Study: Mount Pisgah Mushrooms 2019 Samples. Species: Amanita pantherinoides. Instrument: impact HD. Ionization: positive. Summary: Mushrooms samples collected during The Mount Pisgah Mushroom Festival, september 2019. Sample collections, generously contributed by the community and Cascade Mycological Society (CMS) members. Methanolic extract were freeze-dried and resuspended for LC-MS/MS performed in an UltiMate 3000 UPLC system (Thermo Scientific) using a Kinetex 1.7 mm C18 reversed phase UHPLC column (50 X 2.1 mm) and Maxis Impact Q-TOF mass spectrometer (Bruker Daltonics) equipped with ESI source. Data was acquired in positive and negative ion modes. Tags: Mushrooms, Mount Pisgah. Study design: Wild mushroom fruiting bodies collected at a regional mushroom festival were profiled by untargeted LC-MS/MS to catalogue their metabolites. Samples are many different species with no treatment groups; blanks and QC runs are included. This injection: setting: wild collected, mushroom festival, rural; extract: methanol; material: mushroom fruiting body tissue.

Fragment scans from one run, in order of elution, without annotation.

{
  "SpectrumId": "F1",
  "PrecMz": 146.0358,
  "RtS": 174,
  "msms": {"65.0035": 35, "89.0083": 42, "90.0146": 46, "91.0238": 1000, "92.0275": 85, "116.0208": 22, "117.0299": 625, "118.0375": 843, "119.0414": 88, "146.0345": 39}
}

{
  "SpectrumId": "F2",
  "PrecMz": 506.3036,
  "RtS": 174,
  "msms": {"86.0650": 158, "150.0679": 150, "164.0850": 190, "185.1444": 115, "194.0993": 147, "196.1134": 198, "198.0936": 393, "212.1107": 191, "216.1048": 128, "230.1216": 750, "248.1336": 163, "263.1613": 1000, "264.1638": 191, "265.1742": 121, "291.1570": 316, "293.1718": 313, "309.1685": 126, "311.1856": 424, "321.1719": 136, "339.1810": 115, "422.2578": 385, "452.2702": 218}
}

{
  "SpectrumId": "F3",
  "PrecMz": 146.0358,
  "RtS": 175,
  "msms": {"65.0038": 32, "89.0072": 51, "90.0156": 36, "91.0236": 1000, "92.0265": 54, "117.0300": 542, "118.0375": 672, "119.0408": 67, "146.0347": 22}
}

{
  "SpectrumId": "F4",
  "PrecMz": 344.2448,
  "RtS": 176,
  "msms": {"72.0472": 235, "86.0651": 936, "87.0680": 67, "132.0761": 96, "145.0262": 28, "146.0916": 22, "157.1458": 26, "173.1077": 37, "185.1441": 1000, "186.1483": 69, "201.1031": 31, "213.1418": 158, "225.0826": 37, "231.1523": 179, "316.1650": 24}
}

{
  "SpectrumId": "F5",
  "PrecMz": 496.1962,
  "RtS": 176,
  "msms": {"86.0657": 214, "120.0541": 396, "166.0650": 152, "198.0732": 153, "221.1111": 307, "228.0827": 128, "251.1222": 130, "255.0984": 302, "264.1085": 326, "267.1159": 1000, "268.1213": 130, "269.1370": 129, "283.0950": 158, "285.1097": 141, "295.0952": 288, "297.1263": 202, "392.1449": 129, "414.1970": 598, "426.1956": 518, "444.2082": 292, "468.1980": 135, "496.1971": 345}
}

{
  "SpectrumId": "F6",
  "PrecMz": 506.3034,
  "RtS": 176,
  "msms": {"86.0650": 327, "116.0433": 151, "120.0545": 145, "164.0847": 345, "185.1441": 264, "194.0977": 164, "198.0928": 408, "212.1104": 232, "216.1037": 217, "229.1375": 150, "230.1219": 758, "248.1353": 184, "263.1605": 1000, "264.1638": 267, "267.1070": 175, "291.1567": 307, "293.1767": 406, "309.1702": 195, "311.1837": 406, "339.1834": 141, "422.2591": 459, "452.2710": 196}
}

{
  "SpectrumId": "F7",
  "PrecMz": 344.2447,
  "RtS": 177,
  "msms": {"72.0472": 286, "86.0651": 1000, "87.0686": 51, "132.0771": 71, "146.0947": 31, "173.1081": 23, "185.1445": 876, "186.1480": 56, "213.1416": 86, "231.1528": 141}
}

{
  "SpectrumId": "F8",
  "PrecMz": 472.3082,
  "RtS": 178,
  "msms": {"86.0648": 745, "131.0919": 562, "132.0768": 156, "182.1078": 103, "183.0909": 147, "185.1443": 135, "197.1091": 200, "200.1206": 174, "208.0798": 228, "213.1081": 78, "214.1380": 199, "215.1204": 200, "225.1067": 292, "228.1190": 76, "229.1019": 106, "229.1382": 105, "231.1548": 80, "242.1341": 1000, "243.1181": 349, "341.2106": 140, "453.3380": 209, "470.2868": 85}
}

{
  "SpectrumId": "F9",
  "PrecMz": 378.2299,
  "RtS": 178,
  "msms": {"70.0309": 41, "72.0473": 230, "86.0653": 962, "87.0681": 75, "103.0252": 30, "116.0434": 27, "120.0538": 501, "130.0381": 25, "157.1452": 24, "166.0639": 256, "173.1081": 29, "176.0861": 83, "185.1440": 1000, "186.1481": 95, "187.1242": 24, "213.1407": 139, "217.1155": 27, "221.1124": 33, "229.1385": 30, "233.1331": 28, "263.1266": 43, "265.1412": 144}
}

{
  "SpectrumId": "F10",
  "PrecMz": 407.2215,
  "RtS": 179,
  "msms": {"84.0119": 44, "86.0652": 160, "120.0538": 1000, "121.0567": 99, "132.0779": 45, "136.0507": 204, "141.1024": 80, "165.0800": 242, "166.0816": 54, "186.0725": 78, "188.0508": 50, "192.0822": 37, "197.1093": 132, "242.0642": 61, "242.1343": 109, "243.1194": 125, "249.1065": 83, "249.1427": 44, "259.0927": 45, "276.1180": 53, "276.1676": 106, "405.2143": 34}
}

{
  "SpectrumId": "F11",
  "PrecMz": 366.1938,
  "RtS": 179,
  "msms": {"86.0643": 116, "103.0244": 46, "105.0399": 69, "120.0541": 1000, "121.0587": 57, "128.0372": 34, "132.0749": 70, "137.0334": 42, "155.0627": 39, "159.0906": 67, "162.0699": 66, "169.1124": 36, "173.1074": 68, "191.0640": 73, "201.1031": 47, "203.0373": 74, "207.0940": 84, "219.1159": 99, "232.1378": 43, "239.0789": 36, "337.1999": 32, "349.1920": 42}
}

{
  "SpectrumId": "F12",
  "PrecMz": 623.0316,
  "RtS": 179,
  "msms": {"331.9450": 58, "351.9507": 71, "393.9635": 129, "395.9611": 38, "413.9697": 103, "415.9667": 102, "455.9808": 131, "457.9797": 43, "475.9891": 160, "477.9850": 288, "478.9898": 36, "540.0040": 807, "541.0053": 78, "558.0150": 209, "559.0185": 36, "623.0323": 1000}
}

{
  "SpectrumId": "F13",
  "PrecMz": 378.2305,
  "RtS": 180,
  "msms": {"70.0316": 75, "72.0474": 114, "86.0649": 587, "87.0691": 36, "103.0245": 29, "105.0415": 32, "120.0540": 1000, "121.0568": 89, "132.0763": 46, "166.0635": 92, "176.0854": 221, "183.1289": 30, "185.1445": 300, "186.0711": 34, "187.1245": 45, "197.1091": 30, "217.1172": 44, "221.1110": 78, "229.1375": 63, "233.1450": 93, "263.1239": 155, "265.1379": 41}
}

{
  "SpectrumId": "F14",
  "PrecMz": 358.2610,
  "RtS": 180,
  "msms": {"86.0653": 1000, "87.0684": 55, "96.9986": 36, "105.0406": 44, "107.0565": 36, "120.0536": 73, "145.0254": 37, "157.0801": 36, "159.0574": 31, "180.0629": 33, "186.1079": 55, "199.1271": 35, "199.1612": 344, "200.0714": 59, "200.1653": 48, "201.1055": 45, "223.0501": 35, "241.0801": 34, "245.1694": 123, "267.1232": 29, "269.0993": 30, "301.1121": 31}
}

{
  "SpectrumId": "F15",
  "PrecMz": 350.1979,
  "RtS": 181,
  "msms": {"69.0363": 30, "86.0653": 67, "95.0556": 26, "98.0665": 48, "103.0268": 32, "117.0418": 26, "120.0536": 1000, "121.0586": 67, "129.0434": 24, "130.0387": 26, "132.0768": 128, "146.0363": 23, "158.0618": 33, "158.0946": 374, "159.0980": 60, "161.0736": 30, "163.0908": 23, "180.0797": 46, "185.0509": 22, "191.0996": 138, "202.0885": 22, "203.1202": 24}
}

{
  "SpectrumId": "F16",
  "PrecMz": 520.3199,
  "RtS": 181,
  "msms": {"86.0660": 196, "164.0842": 333, "184.0541": 96, "194.0982": 221, "196.1150": 101, "212.1100": 389, "213.1111": 98, "230.1220": 726, "248.1343": 121, "277.1769": 1000, "278.1812": 174, "279.1922": 94, "289.1784": 82, "305.1745": 277, "307.1897": 292, "308.1928": 83, "323.1849": 195, "325.2002": 265, "353.1951": 118, "436.2740": 395, "448.2740": 94, "466.2865": 222}
}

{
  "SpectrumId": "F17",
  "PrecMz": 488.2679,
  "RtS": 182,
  "msms": {"86.0653": 1000, "87.0228": 81, "116.0416": 83, "120.0523": 100, "132.0771": 126, "141.0771": 148, "166.0643": 240, "173.1083": 64, "183.0915": 131, "187.0870": 269, "197.1083": 201, "200.1201": 165, "201.1069": 77, "212.0739": 524, "213.0738": 92, "225.1062": 469, "228.1165": 329, "229.1002": 390, "243.1179": 191, "246.1284": 320, "277.1775": 87, "296.1846": 94}
}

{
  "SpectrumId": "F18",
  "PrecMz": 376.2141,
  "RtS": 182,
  "msms": {"70.0297": 57, "72.0476": 138, "86.0651": 370, "120.0536": 1000, "132.0569": 52, "133.0404": 51, "159.0678": 135, "166.0634": 133, "169.0533": 47, "183.1290": 77, "185.1439": 557, "187.0666": 111, "188.0506": 50, "199.1716": 55, "213.1410": 76, "216.0979": 80, "219.1321": 72, "229.1378": 116, "233.1460": 87, "263.1237": 162, "265.1380": 47, "279.1564": 52}
}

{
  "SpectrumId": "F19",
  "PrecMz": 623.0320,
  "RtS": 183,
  "msms": {"289.9312": 40, "331.9431": 82, "351.9502": 59, "393.9618": 148, "413.9684": 85, "415.9654": 88, "455.9810": 139, "457.9761": 37, "475.9883": 145, "477.9853": 237, "540.0034": 772, "541.0073": 86, "558.0138": 213, "623.0319": 1000}
}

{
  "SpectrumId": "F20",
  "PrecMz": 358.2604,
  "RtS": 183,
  "msms": {"86.0650": 1000, "87.0690": 47, "132.0767": 26, "145.0256": 23, "199.1612": 537, "200.1642": 53, "227.1580": 64, "245.1707": 105}
}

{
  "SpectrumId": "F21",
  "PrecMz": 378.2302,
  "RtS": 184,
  "msms": {"70.0312": 72, "72.0470": 323, "86.0662": 714, "109.0735": 88, "118.0408": 73, "120.0537": 622, "121.0579": 80, "130.0387": 110, "132.0559": 87, "159.0679": 221, "160.0707": 95, "166.0649": 271, "170.0396": 187, "171.0394": 159, "185.1442": 1000, "186.1467": 119, "201.0648": 76, "213.1411": 154, "227.0714": 79, "229.1388": 166, "265.1406": 73, "267.1533": 151}
}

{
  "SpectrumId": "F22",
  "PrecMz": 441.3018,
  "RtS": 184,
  "msms": {"70.0318": 46, "72.0472": 81, "86.0653": 528, "116.0427": 251, "120.0538": 324, "136.0508": 145, "146.0375": 44, "166.0635": 67, "169.1125": 142, "171.1270": 95, "183.1326": 66, "184.0541": 85, "185.1444": 1000, "186.1470": 111, "197.1079": 83, "199.1609": 84, "213.1412": 590, "229.1371": 150, "231.0960": 69, "239.0729": 43, "249.1066": 73, "439.2249": 49}
}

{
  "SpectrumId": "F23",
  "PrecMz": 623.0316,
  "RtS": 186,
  "msms": {"289.9299": 46, "290.9140": 38, "291.9288": 38, "331.9435": 73, "351.9489": 58, "393.9627": 137, "413.9713": 81, "415.9667": 79, "455.9826": 118, "457.9804": 48, "475.9879": 135, "477.9854": 245, "478.9839": 36, "540.0039": 740, "541.0045": 80, "558.0140": 242, "623.0322": 1000}
}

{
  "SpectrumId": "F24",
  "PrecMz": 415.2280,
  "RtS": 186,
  "msms": {"70.0316": 79, "86.0652": 656, "143.0936": 103, "146.0371": 96, "146.0934": 64, "159.0667": 127, "171.0106": 60, "171.0916": 124, "183.1291": 77, "185.1438": 309, "188.0499": 592, "189.1029": 76, "199.1606": 224, "205.0786": 219, "209.0305": 259, "227.0430": 710, "228.0467": 136, "245.0538": 1000, "246.0566": 165, "263.0670": 679, "264.0682": 90, "304.1541": 61}
}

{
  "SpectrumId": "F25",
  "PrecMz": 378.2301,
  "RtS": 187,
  "msms": {"72.0462": 90, "86.0656": 45, "105.0411": 61, "107.0570": 54, "119.0588": 63, "120.0537": 1000, "121.0569": 76, "135.0547": 39, "147.0554": 43, "169.0780": 55, "197.1142": 51, "209.1134": 60, "211.1330": 43, "219.1317": 202, "229.1406": 45, "231.1523": 43, "235.1319": 53, "269.1425": 39, "271.1551": 73, "299.1496": 47, "361.2300": 82, "362.2273": 50}
}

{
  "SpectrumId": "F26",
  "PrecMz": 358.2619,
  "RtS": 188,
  "msms": {"84.9975": 39, "86.0651": 1000, "87.0683": 44, "132.0753": 57, "144.0558": 31, "145.0256": 31, "146.0903": 36, "154.0111": 26, "159.0932": 34, "161.1090": 25, "187.1253": 59, "197.1061": 37, "199.1612": 329, "200.1639": 59, "227.0999": 32, "227.1576": 38, "245.1706": 118, "255.0984": 40, "273.1091": 97, "283.0945": 38, "294.1035": 44, "301.1064": 80}
}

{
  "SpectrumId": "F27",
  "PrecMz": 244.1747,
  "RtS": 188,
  "msms": {"81.0377": 22, "86.0648": 66, "95.0556": 95, "105.0400": 24, "114.1002": 30, "121.0741": 33, "124.0859": 89, "128.1167": 28, "138.1026": 59, "142.0980": 315, "143.1020": 25, "145.0775": 24, "156.1150": 196, "157.1181": 22, "170.1696": 41, "180.1544": 34, "198.1658": 1000, "199.1702": 140}
}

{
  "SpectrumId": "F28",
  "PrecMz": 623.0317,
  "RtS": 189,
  "msms": {"289.9303": 42, "331.9451": 63, "351.9482": 46, "379.2354": 43, "393.9639": 136, "413.9706": 91, "415.9636": 107, "455.9814": 145, "457.9794": 46, "475.9922": 156, "477.9852": 291, "540.0037": 782, "541.0082": 97, "558.0135": 233, "623.0302": 1000}
}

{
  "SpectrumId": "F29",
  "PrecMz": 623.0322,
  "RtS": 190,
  "msms": {"125.9651": 38, "289.9308": 48, "331.9423": 76, "351.9519": 55, "352.2126": 38, "393.9615": 118, "413.9701": 71, "415.9649": 93, "455.9839": 135, "457.9783": 39, "475.9885": 142, "477.9860": 227, "478.9883": 42, "540.0037": 719, "541.0095": 97, "558.0146": 212, "623.0317": 1000}
}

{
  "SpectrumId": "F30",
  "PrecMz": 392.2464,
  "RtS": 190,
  "msms": {"86.0653": 908, "87.0674": 135, "105.0413": 87, "120.0537": 1000, "121.0555": 78, "130.0398": 69, "131.0587": 67, "166.0635": 116, "169.0823": 53, "184.0537": 67, "184.1487": 64, "199.1603": 449, "200.1644": 71, "220.0953": 64, "223.0803": 71, "227.1548": 74, "233.1486": 98, "279.1572": 260, "311.1112": 55, "357.1900": 80, "375.2068": 127, "377.2176": 91}
}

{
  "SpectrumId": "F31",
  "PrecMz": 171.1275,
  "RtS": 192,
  "msms": {"72.0109": 1000, "73.0145": 45, "83.0543": 219, "89.0399": 162, "171.1275": 223}
}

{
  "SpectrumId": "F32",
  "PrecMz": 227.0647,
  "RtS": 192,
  "msms": {"105.0425": 22, "107.0590": 20, "121.0751": 28, "129.0434": 25, "140.0235": 137, "141.0293": 43, "145.0772": 25, "149.0710": 45, "154.0431": 78, "155.0511": 27, "167.0383": 1000, "168.0428": 83, "185.0506": 599, "186.0528": 39, "195.0323": 24, "213.0457": 39}
}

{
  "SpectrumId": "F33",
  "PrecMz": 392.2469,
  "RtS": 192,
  "msms": {"86.0649": 408, "95.0544": 39, "107.0576": 43, "120.0537": 1000, "121.0571": 157, "157.0775": 36, "170.0394": 36, "181.0822": 35, "185.1100": 35, "187.1234": 35, "199.1635": 63, "201.1098": 40, "223.0777": 115, "233.1467": 309, "234.1487": 75, "245.1743": 45, "261.1398": 38, "263.1249": 44, "279.1554": 36, "357.1894": 39, "375.2033": 112, "377.2211": 55}
}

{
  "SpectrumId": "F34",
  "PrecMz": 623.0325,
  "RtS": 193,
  "msms": {"289.9333": 40, "331.9430": 94, "351.9504": 40, "373.9588": 36, "393.9631": 130, "413.9699": 106, "415.9681": 81, "455.9826": 150, "457.9831": 42, "475.9911": 179, "477.9844": 231, "540.0036": 780, "541.0071": 80, "558.0156": 246, "623.0322": 1000}
}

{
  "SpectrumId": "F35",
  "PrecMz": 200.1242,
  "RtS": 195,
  "msms": {"157.0652": 142, "158.0725": 27, "184.0915": 1000, "185.0989": 576, "186.1015": 70, "200.1241": 645}
}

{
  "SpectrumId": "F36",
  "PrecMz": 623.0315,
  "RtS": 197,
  "msms": {"289.9279": 41, "295.1779": 44, "331.9421": 82, "351.9510": 69, "393.9630": 157, "413.9715": 113, "415.9670": 100, "455.9846": 144, "457.9783": 45, "475.9897": 128, "477.9846": 264, "540.0043": 805, "541.0032": 89, "558.0150": 283, "623.0320": 1000}
}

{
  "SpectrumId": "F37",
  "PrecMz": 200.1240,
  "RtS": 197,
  "msms": {"67.0190": 71, "77.0054": 58, "79.0231": 44, "81.0358": 48, "91.0243": 219, "93.0390": 271, "95.0555": 505, "105.0403": 47, "109.0751": 197, "115.0260": 54, "116.0281": 42, "119.0593": 95, "128.0374": 56, "137.0716": 105, "142.0392": 62, "157.0638": 174, "170.0381": 143, "184.0910": 1000, "185.0248": 38, "185.0993": 659, "186.1028": 89, "200.1242": 537}
}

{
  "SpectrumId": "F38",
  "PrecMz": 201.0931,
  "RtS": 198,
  "msms": {"67.0210": 95, "71.0170": 40, "79.0226": 59, "81.0381": 139, "91.0238": 340, "93.0391": 381, "95.0553": 1000, "96.0607": 91, "104.0384": 40, "105.0147": 48, "105.0416": 45, "107.0555": 49, "109.0727": 276, "115.0274": 49, "116.0254": 39, "119.0577": 163, "131.0606": 44, "137.0701": 100, "142.0399": 43, "143.0597": 40, "184.0916": 592, "185.0978": 366}
}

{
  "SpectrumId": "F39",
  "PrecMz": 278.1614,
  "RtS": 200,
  "msms": {"91.0230": 49, "95.0552": 29, "103.0247": 110, "105.0412": 88, "117.0430": 44, "118.0378": 78, "119.0457": 312, "120.0535": 464, "121.0568": 27, "130.0391": 184, "131.0435": 23, "132.0549": 42, "143.0513": 25, "144.0574": 68, "145.0639": 38, "158.0723": 39, "171.0844": 22, "204.1557": 61, "214.1409": 324, "215.1439": 41, "232.1530": 1000, "233.1563": 134}
}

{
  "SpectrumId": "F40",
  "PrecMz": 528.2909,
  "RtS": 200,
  "msms": {"109.0725": 209, "121.0732": 66, "125.0694": 71, "133.0765": 78, "149.1083": 115, "151.0879": 66, "155.0836": 272, "159.0946": 69, "161.1111": 65, "173.0959": 97, "189.0910": 73, "229.1270": 1000, "230.1292": 149, "269.1601": 392, "270.1631": 80, "277.2030": 231, "351.2445": 391, "352.1454": 97, "352.2448": 70, "369.2538": 244, "370.2622": 98, "387.2652": 68}
}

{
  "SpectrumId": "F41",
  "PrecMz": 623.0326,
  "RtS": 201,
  "msms": {"289.9313": 47, "331.9446": 83, "351.9514": 55, "393.9641": 134, "413.9715": 101, "415.9665": 96, "455.9831": 128, "457.9797": 47, "475.9905": 112, "477.9853": 291, "540.0036": 806, "541.0099": 83, "558.0167": 242, "623.0319": 1000}
}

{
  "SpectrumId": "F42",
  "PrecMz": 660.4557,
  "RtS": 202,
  "msms": {"100.0844": 104, "128.0811": 785, "156.0788": 1000, "199.1259": 814, "200.1295": 92, "224.1474": 215, "227.1235": 71, "251.1971": 263, "252.2007": 79, "273.1673": 132, "283.1876": 177, "293.1596": 77, "309.1505": 77, "323.1372": 69, "326.2344": 343, "327.2326": 81, "329.2309": 81, "377.2235": 112, "379.2359": 85, "400.2722": 387, "401.2756": 97, "527.3760": 112}
}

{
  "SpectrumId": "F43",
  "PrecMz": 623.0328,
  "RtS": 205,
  "msms": {"331.9436": 101, "351.9499": 54, "363.2422": 61, "393.9637": 168, "413.9711": 82, "415.9654": 98, "455.9838": 140, "457.9794": 48, "475.9917": 128, "477.9857": 307, "540.0043": 830, "541.0075": 83, "558.0170": 267, "623.0306": 1000}
}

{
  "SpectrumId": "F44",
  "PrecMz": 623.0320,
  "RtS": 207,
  "msms": {"331.9429": 93, "351.9496": 66, "393.9622": 183, "413.9698": 92, "415.9681": 105, "455.9821": 174, "457.9772": 58, "475.9870": 146, "477.9847": 373, "478.9828": 44, "540.0046": 810, "541.0089": 74, "558.0151": 259, "623.0316": 1000}
}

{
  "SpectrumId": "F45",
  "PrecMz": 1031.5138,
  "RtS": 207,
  "msms": {"150.0699": 37, "184.1523": 34, "202.1632": 42, "245.0747": 39, "287.0875": 31, "359.1382": 28, "365.0950": 76, "366.1017": 54, "401.1325": 93, "411.2050": 29, "479.1864": 27, "497.2180": 30, "529.2947": 44, "533.1860": 24, "550.2219": 33, "557.2991": 27, "780.3929": 25, "813.3145": 32, "854.4273": 168, "855.4346": 84, "856.4258": 26, "1031.5090": 1000}
}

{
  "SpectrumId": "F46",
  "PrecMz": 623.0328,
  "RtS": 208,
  "msms": {"125.9649": 47, "184.0515": 41, "269.9226": 42, "287.9368": 48, "289.9310": 52, "311.9363": 44, "331.9439": 115, "351.9524": 88, "373.9545": 48, "393.9640": 198, "413.9721": 136, "415.9649": 140, "455.9828": 167, "457.9775": 48, "475.9910": 195, "477.9850": 327, "478.9873": 41, "540.0035": 840, "541.0091": 110, "558.0145": 323, "623.0316": 1000}
}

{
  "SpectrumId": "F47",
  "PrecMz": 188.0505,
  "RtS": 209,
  "msms": {"84.9295": 28, "91.0211": 38, "101.0108": 28, "103.0228": 26, "117.0299": 138, "128.0245": 178, "129.0316": 309, "130.0394": 250, "132.0533": 57, "133.0267": 35, "143.0495": 33, "144.0205": 1000, "144.0566": 58, "145.0274": 591, "146.0336": 106, "156.0203": 98, "157.0246": 26, "160.0529": 708, "161.0557": 66, "161.0838": 21, "174.0364": 23, "188.0506": 364}
}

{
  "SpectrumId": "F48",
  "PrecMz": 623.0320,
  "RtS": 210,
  "msms": {"184.0539": 38, "289.9316": 42, "331.9441": 72, "351.9514": 66, "393.9636": 145, "413.9709": 92, "415.9667": 90, "455.9836": 109, "457.9783": 44, "475.9906": 167, "477.9872": 285, "540.0045": 750, "541.0086": 71, "558.0142": 210, "623.0317": 1000}
}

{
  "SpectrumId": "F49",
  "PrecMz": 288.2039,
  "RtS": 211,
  "msms": {"81.0387": 42, "84.0497": 34, "84.9968": 1000, "85.9999": 59, "93.0413": 33, "109.0724": 27, "119.0601": 27, "121.0733": 29, "127.0838": 27, "129.0499": 22, "144.0580": 54, "144.0768": 105, "145.0268": 27, "145.0762": 30, "147.0939": 32, "149.0727": 43, "157.0783": 24, "159.0956": 29, "169.0532": 41, "229.1268": 81, "286.1219": 119, "288.2033": 136}
}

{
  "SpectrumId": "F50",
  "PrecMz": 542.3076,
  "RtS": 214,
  "msms": {"109.0722": 187, "151.0892": 72, "155.0836": 168, "161.1105": 63, "173.0963": 62, "216.0457": 63, "220.1506": 137, "229.1266": 1000, "230.1300": 157, "238.1620": 148, "277.2024": 161, "283.1774": 314, "284.1811": 81, "294.1919": 75, "300.1224": 66, "318.1368": 89, "333.2315": 132, "351.2437": 445, "352.2491": 141, "374.1658": 122, "392.1745": 577, "393.1812": 122}
}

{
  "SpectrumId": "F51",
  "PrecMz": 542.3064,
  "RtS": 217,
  "msms": {"99.0510": 104, "119.0591": 104, "151.0898": 111, "155.0838": 120, "220.1525": 370, "229.1259": 864, "230.1291": 159, "238.1634": 268, "277.2027": 240, "283.1774": 381, "284.1798": 91, "294.1944": 151, "318.1358": 139, "333.2332": 148, "336.1488": 175, "351.2431": 383, "352.1441": 156, "352.2458": 178, "374.1661": 263, "392.1747": 1000, "393.1779": 202, "474.2589": 92}
}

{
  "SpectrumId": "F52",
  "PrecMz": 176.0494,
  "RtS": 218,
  "msms": {"89.0074": 240, "90.0118": 28, "91.0230": 43, "105.0434": 23, "115.0269": 57, "116.0221": 996, "117.0295": 648, "118.0339": 59, "131.0455": 32, "132.0564": 65, "134.0350": 67, "144.0201": 1000, "145.0246": 59, "162.0331": 79}
}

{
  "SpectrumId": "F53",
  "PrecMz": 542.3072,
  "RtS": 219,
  "msms": {"109.0733": 166, "121.0727": 77, "137.0335": 67, "137.0712": 63, "155.0840": 187, "220.1510": 115, "227.1116": 70, "229.1263": 1000, "230.1290": 114, "238.1637": 91, "270.1560": 63, "277.2026": 167, "294.1906": 71, "333.2340": 79, "336.1495": 72, "351.2433": 394, "352.1438": 145, "352.2491": 78, "374.1671": 174, "392.1765": 513, "393.1796": 121, "474.2590": 89}
}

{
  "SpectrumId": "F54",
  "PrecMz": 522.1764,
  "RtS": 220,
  "msms": {"184.0524": 137, "209.0981": 110, "260.0570": 113, "292.1020": 113, "293.1620": 134, "338.1109": 125, "340.1288": 106, "349.0916": 160, "354.1443": 116, "373.2282": 107, "403.1431": 106, "414.1261": 121, "421.2474": 278, "423.2635": 459, "424.2646": 155, "442.1270": 221, "453.1976": 167, "460.1362": 332, "461.1478": 105, "471.2054": 182, "519.3033": 187, "522.1758": 1000}
}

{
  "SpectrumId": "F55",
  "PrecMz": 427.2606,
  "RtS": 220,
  "msms": {"91.0219": 50, "105.0393": 42, "107.0568": 53, "131.0584": 47, "137.0701": 44, "155.0585": 45, "158.9738": 59, "159.0555": 44, "159.0929": 50, "161.0730": 43, "184.0541": 86, "195.0960": 54, "225.0942": 169, "226.1015": 42, "227.1573": 41, "233.1099": 44, "239.0873": 40, "291.1552": 43, "367.1742": 42, "395.1610": 63, "425.2480": 209, "427.2616": 1000}
}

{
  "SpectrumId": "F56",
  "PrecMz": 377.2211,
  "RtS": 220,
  "msms": {"107.0561": 94, "119.0582": 63, "120.0534": 70, "133.0777": 68, "137.0343": 317, "145.0776": 67, "161.0741": 68, "163.0528": 125, "173.0742": 62, "175.0544": 95, "184.0541": 72, "186.0719": 69, "202.1390": 77, "203.0860": 69, "232.1520": 102, "248.1471": 66, "357.1936": 99, "359.2059": 74, "361.2278": 91, "375.1653": 95, "375.2060": 675, "377.2213": 1000}
}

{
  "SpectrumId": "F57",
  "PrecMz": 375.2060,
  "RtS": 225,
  "msms": {"81.0393": 45, "93.0416": 50, "107.0556": 75, "109.0375": 54, "121.0377": 86, "129.0450": 45, "130.0415": 49, "131.0598": 47, "133.0759": 56, "147.0920": 53, "157.0787": 61, "161.0738": 49, "164.9982": 47, "173.0789": 48, "175.0925": 60, "184.0537": 102, "213.0688": 51, "227.1252": 54, "343.1494": 54, "373.1555": 56, "373.1919": 130, "375.2065": 1000}
}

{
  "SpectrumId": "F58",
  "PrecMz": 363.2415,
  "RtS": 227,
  "msms": {"95.0552": 28, "105.0419": 17, "117.0434": 18, "119.0560": 33, "121.0762": 21, "130.9758": 25, "131.0573": 20, "159.0961": 23, "165.1088": 19, "173.1110": 21, "184.0529": 41, "185.0764": 26, "203.0334": 31, "211.1306": 23, "232.0628": 19, "265.1409": 18, "271.1541": 18, "343.2175": 33, "345.2285": 21, "361.1513": 31, "361.2261": 402, "363.2411": 1000}
}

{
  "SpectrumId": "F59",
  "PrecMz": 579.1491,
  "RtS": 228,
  "msms": {"93.0394": 23, "103.0246": 102, "109.0005": 38, "109.0355": 28, "131.0230": 1000, "132.0280": 76, "149.0359": 83, "150.0382": 26, "159.0955": 28, "184.0527": 107, "261.0938": 23, "275.0776": 121, "276.0745": 29, "287.0415": 834, "288.0464": 174, "293.0906": 28, "293.1599": 29, "353.2242": 51, "361.2259": 51, "375.0757": 31, "576.3110": 64, "577.3264": 147}
}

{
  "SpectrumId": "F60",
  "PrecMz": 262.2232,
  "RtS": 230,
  "msms": {"74.0279": 42, "86.0279": 47, "88.0437": 279, "91.0254": 58, "105.0401": 61, "109.0351": 108, "118.0565": 68, "120.0605": 58, "131.0589": 82, "143.0563": 50, "144.0195": 43, "145.0766": 56, "148.9903": 54, "151.0205": 53, "155.0386": 46, "159.0479": 42, "161.0715": 49, "163.1275": 44, "170.0392": 83, "214.1980": 1000, "215.2047": 129, "262.2225": 291}
}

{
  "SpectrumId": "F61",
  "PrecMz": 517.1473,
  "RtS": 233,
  "msms": {"119.0573": 60, "137.0339": 78, "147.0923": 74, "161.1110": 74, "175.0899": 71, "184.0507": 139, "188.0505": 136, "250.1306": 75, "277.1643": 71, "300.1287": 63, "355.1432": 62, "375.2707": 60, "414.1046": 69, "425.1382": 60, "469.1274": 89, "481.2958": 64, "487.1322": 97, "497.2816": 157, "500.2870": 63, "514.2833": 183, "515.2950": 1000, "517.1448": 469}
}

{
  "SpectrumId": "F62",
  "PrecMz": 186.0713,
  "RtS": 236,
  "msms": {"77.0056": 110, "91.0263": 165, "95.0190": 98, "105.0160": 126, "115.0270": 140, "116.0369": 70, "118.0375": 1000, "128.0356": 80, "130.0387": 200, "131.0593": 113, "141.0443": 172, "143.0470": 910, "146.0375": 93, "153.0375": 76, "154.0390": 72, "157.0661": 149, "158.0718": 446, "159.0771": 87, "167.0524": 92, "168.0567": 86, "170.0382": 69, "186.0704": 981}
}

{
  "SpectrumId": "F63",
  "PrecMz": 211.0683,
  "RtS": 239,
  "msms": {"115.0266": 48, "140.0249": 48, "142.0410": 23, "166.0434": 56, "167.0385": 171, "168.0458": 76, "169.0541": 1000, "170.0573": 99, "185.0505": 64, "192.0488": 59, "193.0562": 840, "194.0596": 86, "211.0682": 792}
}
